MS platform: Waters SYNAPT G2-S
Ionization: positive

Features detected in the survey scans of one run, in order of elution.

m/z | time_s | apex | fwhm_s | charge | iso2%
178.909 | 839 | 3.1e2 | 36 | - | -
145.929 | 839 | 2.9e2 | 60 | - | -
312.843 | 839 | 2.4e2 | 36 | - | -
261.919 | 839 | 2.4e2 | 52 | - | -
399.796 | 839 | 2.1e2 | 51 | - | -
267.368 | 839 | 2.0e2 | 21 | - | -
336.861 | 839 | 1.6e2 | 31 | - | -
247.894 | 843 | 6.7e2 | 43 | - | -
135.991 | 843 | 6.0e2 | 47 | - | -
228.884 | 843 | 3.3e2 | 28 | - | -
267.874 | 843 | 2.5e2 | 39 | - | -
119.089 | 843 | 2.4e2 | 39 | - | -
269.871 | 843 | 2.0e2 | 28 | - | -
345.852 | 843 | 2.0e2 | 39 | - | -
185.940 | 843 | 1.8e2 | 40 | - | -
310.939 | 847 | 7.3e2 | 28 | - | -
411.753 | 847 | 4.8e2 | 44 | - | -
280.871 | 847 | 3.1e2 | 36 | - | -
347.814 | 847 | 2.4e2 | 47 | - | -
226.910 | 847 | 2.3e2 | 31 | - | -
347.852 | 847 | 2.2e2 | 52 | - | -
128.971 | 847 | 2.1e2 | 48 | - | -
240.879 | 847 | 2.0e2 | 35 | - | -
227.937 | 847 | 2.0e2 | 47 | - | -
184.941 | 847 | 2.0e2 | 23 | - | -
270.912 | 851 | 5.4e2 | 28 | - | -
335.854 | 851 | 2.7e2 | 52 | - | -
235.872 | 851 | 2.6e2 | 52 | - | -
255.944 | 851 | 1.8e2 | 47 | - | -
159.965 | 851 | 1.5e2 | 32 | - | -
172.926 | 851 | 1.2e2 | 28 | - | -
182.057 | 854 | 5.7e2 | 55 | - | -
173.983 | 854 | 4.0e2 | 44 | - | -
185.893 | 854 | 2.7e2 | 36 | - | -
289.912 | 854 | 2.2e2 | 36 | - | -
149.022 | 859 | 3.6e2 | 15 | - | -
244.910 | 859 | 3.4e2 | 24 | - | -
308.863 | 859 | 2.6e2 | 39 | - | -
194.938 | 859 | 2.5e2 | 52 | - | -
285.881 | 862 | 4.2e2 | 55 | - | -
309.175 | 862 | 2.1e2 | 28 | - | -
217.858 | 862 | 2.1e2 | 59 | - | -
387.839 | 862 | 1.3e2 | 20 | - | -
193.131 | 867 | 4.1e2 | 44 | - | -
197.897 | 867 | 1.7e2 | 24 | - | -
318.851 | 867 | 1.6e2 | 28 | - | -
252.901 | 870 | 1.9e2 | 31 | - | -
244.898 | 870 | 1.6e2 | 28 | - | -
357.836 | 875 | 4.4e2 | 20 | - | -
394.790 | 882 | 1.8e2 | 28 | - | -
